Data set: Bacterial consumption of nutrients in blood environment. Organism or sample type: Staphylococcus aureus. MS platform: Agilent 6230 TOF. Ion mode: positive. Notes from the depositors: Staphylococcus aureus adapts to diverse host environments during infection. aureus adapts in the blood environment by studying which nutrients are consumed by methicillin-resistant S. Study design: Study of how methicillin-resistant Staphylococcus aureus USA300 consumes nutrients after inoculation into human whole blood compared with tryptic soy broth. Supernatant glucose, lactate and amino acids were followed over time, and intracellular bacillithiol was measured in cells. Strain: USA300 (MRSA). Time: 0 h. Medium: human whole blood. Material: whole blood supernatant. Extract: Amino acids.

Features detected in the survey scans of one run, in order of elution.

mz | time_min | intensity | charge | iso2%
280.265 | 3.04 | 1.3e4 | - | -
441.107 | 3.04 | 1.1e4 | - | -
226.123 | 3.04 | 9.1e3 | - | -
238.090 | 3.04 | 8.5e3 | - | -
259.220 | 3.06 | 2.4e4 | - | -
458.378 | 3.06 | 1.1e4 | - | -
381.211 | 3.06 | 8.3e3 | - | -
305.161 | 3.08 | 2.1e4 | - | -
501.199 | 3.08 | 1.8e4 | - | -
349.162 | 3.08 | 1.4e4 | - | -
523.189 | 3.08 | 1.2e4 | - | -
244.188 | 3.08 | 1.0e4 | - | -
114.091 | 3.09 | 2.6e4 | - | -
563.230 | 3.09 | 1.9e4 | - | -
428.372 | 3.09 | 8.9e3 | - | -
165.144 | 3.09 | 8.4e3 | - | -
881.337 | 3.11 | 1.4e4 | - | -
295.290 | 3.11 | 1.3e4 | - | -
518.337 | 3.11 | 1.0e4 | - | -
340.346 | 3.11 | 9.9e3 | - | -
377.186 | 3.11 | 9.6e3 | - | -
660.313 | 3.11 | 8.0e3 | - | -
243.115 | 3.13 | 2.3e4 | - | -
485.266 | 3.13 | 1.8e4 | - | -
408.345 | 3.13 | 9.3e3 | - | -
296.148 | 3.13 | 8.3e3 | - | -
384.350 | 3.14 | 2.9e4 | - | -
265.098 | 3.14 | 2.1e4 | - | -
288.079 | 3.14 | 9.8e3 | - | -
441.245 | 3.14 | 8.4e3 | - | -
281.073 | 3.14 | 8.2e3 | - | -
500.279 | 3.16 | 3.2e4 | - | -
283.285 | 3.16 | 2.3e4 | - | -
501.275 | 3.16 | 1.2e4 | - | -
771.152 | 3.16 | 9.7e3 | - | -
128.107 | 3.16 | 9.4e3 | - | -
596.278 | 3.16 | 8.7e3 | - | -
502.371 | 3.16 | 8.1e3 | - | -
881.278 | 3.18 | 1.3e4 | - | -
342.330 | 3.18 | 1.2e4 | - | -
144.121 | 3.18 | 9.2e3 | - | -
382.273 | 3.18 | 8.7e3 | - | -
636.263 | 3.18 | 8.0e3 | - | -
476.299 | 3.19 | 2.0e4 | 1 | -
256.267 | 3.19 | 1.7e4 | - | -
336.320 | 3.19 | 1.4e4 | - | -
518.350 | 3.19 | 1.0e4 | - | -
423.231 | 3.19 | 8.7e3 | - | -
711.096 | 3.21 | 1.4e4 | 1 | 86
115.087 | 3.21 | 1.1e4 | - | -
379.127 | 3.21 | 8.6e3 | - | -
415.298 | 3.21 | 7.8e3 | - | -
280.160 | 3.23 | 1.3e4 | - | -
206.106 | 3.23 | 1.2e4 | - | -
195.121 | 3.23 | 9.6e3 | - | -
312.137 | 3.23 | 8.3e3 | - | -
538.368 | 3.24 | 2.2e4 | - | -
499.088 | 3.24 | 1.0e4 | - | -
542.228 | 3.24 | 9.0e3 | - | -
178.059 | 3.26 | 1.0e4 | - | -
401.333 | 3.26 | 8.7e3 | - | -
450.320 | 3.26 | 7.9e3 | - | -
393.213 | 3.28 | 1.3e4 | - | -
925.398 | 3.28 | 9.7e3 | - | -
189.206 | 3.28 | 8.7e3 | - | -
482.277 | 3.29 | 4.4e4 | 1 | -
437.247 | 3.29 | 1.1e4 | - | -
575.483 | 3.29 | 9.4e3 | - | -
614.140 | 3.29 | 8.3e3 | - | -
237.092 | 3.31 | 1.0e4 | - | -
193.155 | 3.31 | 8.4e3 | - | -
176.140 | 3.31 | 8.0e3 | - | -
244.192 | 3.33 | 1.2e4 | - | -
399.190 | 3.33 | 1.1e4 | - | -
539.360 | 3.33 | 1.0e4 | - | -
365.117 | 3.34 | 2.9e4 | - | -
230.182 | 3.34 | 8.8e3 | - | -
223.095 | 3.34 | 8.3e3 | - | -
531.390 | 3.36 | 1.6e4 | - | -
149.119 | 3.36 | 1.1e4 | - | -
380.260 | 3.38 | 4.9e4 | - | -
380.339 | 3.38 | 1.7e4 | - | -
381.241 | 3.38 | 1.3e4 | - | -
297.291 | 3.38 | 1.2e4 | - | -
402.234 | 3.38 | 9.1e3 | - | -
248.142 | 3.38 | 8.1e3 | - | -
355.138 | 3.39 | 1.3e4 | - | -
563.233 | 3.39 | 1.3e4 | - | -
882.349 | 3.39 | 8.0e3 | - | -
273.169 | 3.41 | 1.3e4 | - | -
223.147 | 3.41 | 1.0e4 | - | -
523.191 | 3.43 | 1.2e4 | - | -
485.069 | 3.46 | 2.1e4 | - | -
768.160 | 3.46 | 1.3e4 | - | -
263.151 | 3.46 | 1.1e4 | - | -
151.106 | 3.46 | 7.9e3 | - | -
413.307 | 3.48 | 1.3e4 | - | -
541.241 | 3.48 | 1.3e4 | - | -
305.166 | 3.49 | 2.0e4 | - | -
663.457 | 3.49 | 1.9e4 | - | -
449.195 | 3.49 | 1.6e4 | - | -
881.361 | 3.49 | 1.4e4 | - | -
511.176 | 3.49 | 1.2e4 | - | -
781.487 | 3.49 | 8.0e3 | - | -
283.056 | 3.51 | 4.1e4 | - | -
308.108 | 3.51 | 2.9e4 | - | -
243.115 | 3.51 | 2.3e4 | - | -
374.252 | 3.51 | 2.1e4 | 1 | -
457.351 | 3.51 | 1.6e4 | - | -
325.125 | 3.51 | 1.3e4 | - | -
176.076 | 3.51 | 1.2e4 | - | -
304.155 | 3.51 | 1.0e4 | - | -
281.072 | 3.51 | 9.9e3 | - | -
265.096 | 3.53 | 2.1e4 | - | -
355.147 | 3.53 | 1.6e4 | - | -
540.215 | 3.53 | 1.4e4 | - | -
385.347 | 3.53 | 1.2e4 | - | -
149.114 | 3.53 | 9.3e3 | - | -
488.362 | 3.53 | 9.2e3 | - | -
265.151 | 3.53 | 8.7e3 | - | -
394.356 | 3.54 | 4.6e4 | - | -
793.320 | 3.54 | 1.7e4 | 1 | -
749.298 | 3.54 | 1.4e4 | - | -
382.274 | 3.54 | 1.2e4 | - | -
280.169 | 3.54 | 9.8e3 | - | -
551.358 | 3.54 | 8.2e3 | - | -
165.112 | 3.56 | 1.2e4 | - | -
638.657 | 3.56 | 8.0e3 | - | -
487.363 | 3.58 | 2.7e4 | - | -
399.191 | 3.59 | 1.2e4 | - | -
440.243 | 3.61 | 2.5e4 | 1 | -
538.382 | 3.61 | 2.4e4 | - | -
561.236 | 3.61 | 1.5e4 | - | -
473.346 | 3.61 | 1.5e4 | - | -
349.167 | 3.61 | 1.3e4 | - | -
430.246 | 3.61 | 1.3e4 | - | -
408.341 | 3.61 | 1.0e4 | - | -
342.327 | 3.61 | 1.0e4 | - | -
849.562 | 3.61 | 8.2e3 | - | -
426.215 | 3.63 | 2.5e4 | - | -
352.222 | 3.63 | 8.8e3 | - | -
499.086 | 3.64 | 1.0e4 | - | -
386.176 | 3.64 | 9.4e3 | - | -
293.177 | 3.64 | 9.1e3 | - | -
825.568 | 3.64 | 8.7e3 | - | -
133.094 | 3.66 | 4.3e4 | - | -
331.211 | 3.66 | 1.9e4 | - | -
437.248 | 3.66 | 1.2e4 | - | -
432.284 | 3.66 | 1.1e4 | - | -
379.128 | 3.66 | 8.7e3 | - | -
273.173 | 3.68 | 1.5e4 | - | -
413.313 | 3.68 | 1.4e4 | - | -
57.069 | 3.68 | 1.2e4 | - | -
575.415 | 3.68 | 1.2e4 | - | -
299.072 | 3.68 | 9.0e3 | - | -
481.273 | 3.69 | 1.1e4 | - | -
501.375 | 3.69 | 9.8e3 | - | -
441.252 | 3.69 | 8.4e3 | - | -
354.229 | 3.71 | 2.5e4 | - | -
452.392 | 3.71 | 7.8e3 | - | -
468.115 | 3.73 | 1.4e4 | - | -
135.114 | 3.73 | 1.3e4 | - | -
195.124 | 3.73 | 1.2e4 | - | -
430.321 | 3.73 | 8.0e3 | - | -
330.212 | 3.74 | 1.7e4 | - | -
539.370 | 3.74 | 1.1e4 | - | -
400.139 | 3.74 | 8.7e3 | - | -
838.351 | 3.74 | 8.6e3 | - | -
882.346 | 3.74 | 8.4e3 | - | -
379.201 | 3.76 | 1.7e4 | - | -
453.216 | 3.76 | 1.3e4 | - | -
451.308 | 3.76 | 8.0e3 | - | -
297.063 | 3.78 | 1.8e4 | - | -
279.212 | 3.78 | 1.4e4 | - | -
422.308 | 3.78 | 1.1e4 | - | -
150.062 | 3.78 | 9.2e3 | - | -
407.339 | 3.78 | 8.8e3 | - | -
540.443 | 3.78 | 8.7e3 | - | -
297.287 | 3.78 | 8.6e3 | - | -
412.188 | 3.78 | 7.8e3 | - | -
96.044 | 3.79 | 3.5e4 | - | -
429.322 | 3.79 | 2.2e4 | - | -
444.340 | 3.79 | 1.5e4 | - | -
587.550 | 3.79 | 1.4e4 | - | -
395.359 | 3.79 | 1.2e4 | - | -
172.042 | 3.79 | 1.1e4 | - | -
246.183 | 3.79 | 9.8e3 | - | -
197.153 | 3.79 | 9.7e3 | - | -
223.146 | 3.79 | 9.5e3 | - | -
125.078 | 3.79 | 9.5e3 | - | -
278.215 | 3.81 | 4.5e4 | - | -
559.520 | 3.81 | 3.6e4 | 1 | -
473.107 | 3.81 | 2.6e4 | - | -
69.045 | 3.81 | 2.2e4 | - | -
99.091 | 3.81 | 1.6e4 | - | -
541.242 | 3.81 | 1.3e4 | - | -
619.439 | 3.81 | 9.2e3 | - | -
452.378 | 3.81 | 8.6e3 | - | -
425.212 | 3.81 | 8.3e3 | - | -
381.207 | 3.81 | 8.2e3 | - | -
415.046 | 3.83 | 4.2e4 | - | -
87.055 | 3.83 | 2.9e4 | - | -
295.159 | 3.83 | 1.4e4 | - | -
142.949 | 3.83 | 9.9e3 | - | -
217.107 | 3.84 | 3.4e4 | - | -
215.130 | 3.84 | 1.7e4 | - | -
458.372 | 3.84 | 1.2e4 | - | -
235.146 | 3.84 | 1.1e4 | - | -
280.163 | 3.84 | 9.7e3 | - | -
125.075 | 3.84 | 9.2e3 | - | -
350.329 | 3.86 | 2.9e4 | - | -
168.121 | 3.86 | 1.8e4 | - | -
423.228 | 3.86 | 8.3e3 | - | -
319.226 | 3.88 | 1.2e4 | - | -
295.205 | 3.88 | 1.2e4 | - | -
229.147 | 3.88 | 1.1e4 | - | -
293.172 | 3.88 | 9.1e3 | - | -
149.112 | 3.88 | 8.0e3 | - | -
283.055 | 3.89 | 4.7e4 | - | -
318.191 | 3.89 | 4.4e4 | - | -
308.109 | 3.89 | 3.7e4 | - | -
181.106 | 3.89 | 2.3e4 | - | -
85.080 | 3.89 | 1.8e4 | - | -
325.127 | 3.89 | 1.7e4 | - | -
449.194 | 3.89 | 1.6e4 | - | -
374.253 | 3.89 | 1.6e4 | - | -
511.175 | 3.89 | 1.5e4 | - | -
341.265 | 3.89 | 1.2e4 | - | -
304.155 | 3.89 | 1.1e4 | - | -
425.216 | 3.89 | 8.1e3 | - | -
355.285 | 3.91 | 3.1e4 | - | -
823.302 | 3.91 | 1.5e4 | - | -
408.334 | 3.91 | 1.0e4 | - | -
305.168 | 3.94 | 1.9e4 | - | -
471.109 | 3.96 | 4.1e4 | 1 | -
110.062 | 3.96 | 1.2e4 | - | -
647.120 | 3.96 | 1.1e4 | - | -
296.149 | 3.96 | 9.7e3 | - | -
169.094 | 3.96 | 9.5e3 | - | -
466.326 | 3.96 | 9.1e3 | - | -
365.177 | 3.96 | 8.5e3 | - | -
825.569 | 3.98 | 1.3e4 | 1 | -
370.283 | 3.98 | 8.0e3 | - | -
522.207 | 3.99 | 3.2e4 | 1 | -
111.065 | 3.99 | 2.2e4 | - | -
186.060 | 3.99 | 1.9e4 | - | -
165.106 | 4.01 | 1.2e4 | - | -
372.302 | 4.01 | 9.7e3 | - | -
543.148 | 4.01 | 8.9e3 | - | -
585.122 | 4.01 | 8.3e3 | - | -
709.270 | 4.01 | 8.3e3 | - | -
542.227 | 4.01 | 8.1e3 | - | -
882.351 | 4.01 | 8.1e3 | - | -
349.176 | 4.03 | 1.3e4 | - | -
135.118 | 4.03 | 1.2e4 | - | -
512.418 | 4.03 | 1.1e4 | - | -
280.170 | 4.03 | 8.5e3 | - | -
417.044 | 4.04 | 2.6e4 | - | -
533.400 | 4.04 | 1.8e4 | - | -
265.159 | 4.04 | 1.2e4 | - | -
141.091 | 4.04 | 9.4e3 | - | -
183.164 | 4.06 | 4.0e4 | - | -
369.294 | 4.06 | 8.9e3 | - | -
881.343 | 4.08 | 1.4e4 | - | -
369.264 | 4.08 | 1.2e4 | - | -
430.237 | 4.08 | 1.2e4 | - | -
218.149 | 4.08 | 1.1e4 | - | -
247.131 | 4.08 | 7.9e3 | - | -
532.401 | 4.09 | 4.6e4 | - | -
172.188 | 4.09 | 2.5e4 | - | -
737.546 | 4.09 | 1.7e4 | - | -
246.180 | 4.09 | 1.0e4 | - | -
400.135 | 4.09 | 9.1e3 | - | -
239.228 | 4.11 | 3.6e4 | 1 | 41
263.149 | 4.11 | 2.3e4 | - | -
108.042 | 4.11 | 1.6e4 | - | -
185.159 | 4.11 | 1.5e4 | - | -
614.488 | 4.11 | 1.5e4 | - | -
902.525 | 4.11 | 1.3e4 | 1 | -
356.285 | 4.11 | 1.1e4 | - | -
136.125 | 4.11 | 1.1e4 | - | -
423.238 | 4.11 | 8.7e3 | - | -
466.334 | 4.11 | 8.7e3 | - | -
78.091 | 4.13 | 3.4e4 | - | -
441.261 | 4.13 | 8.6e3 | - | -
260.169 | 4.13 | 8.2e3 | - | -
586.278 | 4.13 | 8.1e3 | - | -
610.627 | 4.14 | 2.2e4 | 1 | -
525.291 | 4.14 | 1.0e4 | - | -
352.189 | 4.14 | 8.8e3 | - | -
293.176 | 4.14 | 8.6e3 | - | -
360.981 | 4.14 | 8.6e3 | - | -
836.445 | 4.14 | 7.8e3 | - | -
736.543 | 4.16 | 3.4e4 | - | -
151.091 | 4.16 | 2.5e4 | - | -
468.391 | 4.16 | 1.1e4 | - | -
472.343 | 4.16 | 1.0e4 | - | -
302.307 | 4.16 | 9.5e3 | - | -
400.338 | 4.18 | 2.8e4 | - | -
430.245 | 4.18 | 1.4e4 | - | -
358.984 | 4.18 | 1.2e4 | - | -
258.116 | 4.18 | 1.1e4 | - | -
330.222 | 4.18 | 9.4e3 | - | -
556.441 | 4.18 | 8.6e3 | - | -
90.091 | 4.19 | 1.8e4 | - | -
457.436 | 4.19 | 1.1e4 | - | -
228.197 | 4.19 | 7.9e3 | - | -
96.044 | 4.21 | 1.3e4 | - | -
372.305 | 4.21 | 1.0e4 | - | -
924.506 | 4.21 | 9.1e3 | 1 | -
828.551 | 4.24 | 3.6e4 | 1 | -
620.406 | 4.24 | 1.9e4 | 1 | -
371.278 | 4.24 | 8.7e3 | - | -
549.239 | 4.24 | 7.9e3 | - | -
393.251 | 4.26 | 1.8e4 | - | -
844.525 | 4.26 | 1.3e4 | 1 | -
846.541 | 4.26 | 1.1e4 | - | -
210.119 | 4.26 | 9.0e3 | - | -
394.250 | 4.28 | 1.5e4 | - | -
246.180 | 4.28 | 1.0e4 | - | -
818.572 | 4.28 | 8.6e3 | - | -
526.434 | 4.29 | 2.9e4 | 1 | -
477.327 | 4.29 | 1.2e4 | - | -
470.368 | 4.29 | 9.5e3 | - | -
830.566 | 4.31 | 3.1e4 | 1 | -
147.094 | 4.31 | 2.7e4 | - | -
148.045 | 4.31 | 2.5e4 | - | -
189.071 | 4.31 | 1.1e4 | - | -
370.286 | 4.31 | 8.4e3 | - | -
505.317 | 4.31 | 8.3e3 | - | -
702.534 | 4.33 | 8.5e3 | - | -
802.537 | 4.34 | 2.3e4 | 1 | -
372.300 | 4.34 | 8.6e3 | - | -
766.566 | 4.36 | 2.7e4 | - | -
754.537 | 4.36 | 2.0e4 | 1 | -
862.515 | 4.36 | 1.2e4 | 1 | -
800.441 | 4.36 | 9.5e3 | - | -
658.510 | 4.41 | 1.2e4 | - | -
635.343 | 4.43 | 4.8e4 | 1 | 14
673.304 | 4.43 | 3.4e4 | 1 | -
245.101 | 4.43 | 2.7e4 | - | -
522.208 | 4.43 | 1.9e4 | 1 | -
308.111 | 4.43 | 1.5e4 | - | -
841.612 | 4.43 | 1.2e4 | - | -
295.207 | 4.43 | 1.2e4 | - | -
1048.639 | 4.43 | 1.0e4 | 1 | -
330.233 | 4.43 | 9.1e3 | - | -
660.328 | 4.43 | 8.5e3 | - | -
267.082 | 4.44 | 4.6e4 | - | -
92.071 | 4.44 | 1.4e4 | - | -
1024.637 | 4.44 | 1.2e4 | - | -
318.190 | 4.44 | 1.2e4 | - | -
800.431 | 4.44 | 9.6e3 | - | -
670.260 | 4.44 | 8.7e3 | - | -
319.234 | 4.44 | 8.0e3 | - | -
318.235 | 4.44 | 7.9e3 | - | -
283.057 | 4.46 | 1.1e4 | - | -
289.209 | 4.46 | 8.4e3 | - | -
756.414 | 4.48 | 1.0e4 | - | -
204.128 | 4.48 | 1.0e4 | - | -
565.368 | 4.48 | 7.9e3 | - | -
794.593 | 4.49 | 3.6e4 | 1 | -
778.538 | 4.49 | 2.8e4 | 1 | -
520.343 | 4.49 | 1.4e4 | - | -
408.337 | 4.49 | 1.1e4 | - | -
793.055 | 4.49 | 1.0e4 | - | -
864.523 | 4.49 | 9.8e3 | - | -
466.328 | 4.49 | 8.2e3 | - | -
144.983 | 4.51 | 4.4e4 | - | -
822.540 | 4.51 | 2.9e4 | - | -
816.598 | 4.51 | 1.3e4 | - | -
730.539 | 4.53 | 3.1e4 | 1 | -
330.064 | 4.53 | 1.7e4 | - | -
794.063 | 4.53 | 9.4e3 | - | -
490.234 | 4.53 | 9.2e3 | - | -
752.520 | 4.54 | 1.4e4 | - | -
148.124 | 4.54 | 1.1e4 | - | -
839.503 | 4.54 | 1.0e4 | - | -
275.280 | 4.54 | 8.5e3 | - | -
134.029 | 4.56 | 3.5e4 | - | -
393.251 | 4.56 | 2.0e4 | - | -
878.523 | 4.56 | 1.6e4 | - | -
865.527 | 4.56 | 1.4e4 | - | -
823.544 | 4.56 | 1.3e4 | - | -
541.246 | 4.56 | 1.1e4 | - | -
136.123 | 4.56 | 1.0e4 | - | -
210.116 | 4.56 | 8.8e3 | - | -
1133.771 | 4.56 | 8.7e3 | 1 | -
793.580 | 4.58 | 1.8e4 | - | -
272.258 | 4.59 | 1.8e4 | - | -
328.282 | 4.59 | 1.6e4 | - | -
744.561 | 4.59 | 1.5e4 | 1 | -
470.369 | 4.59 | 1.1e4 | - | -
900.510 | 4.59 | 8.6e3 | - | -
549.239 | 4.59 | 8.4e3 | - | -
838.512 | 4.61 | 2.3e4 | - | -
879.531 | 4.61 | 9.4e3 | - | -
866.531 | 4.61 | 8.5e3 | - | -
1155.761 | 4.61 | 8.4e3 | - | -
817.616 | 4.63 | 2.9e4 | 1 | -
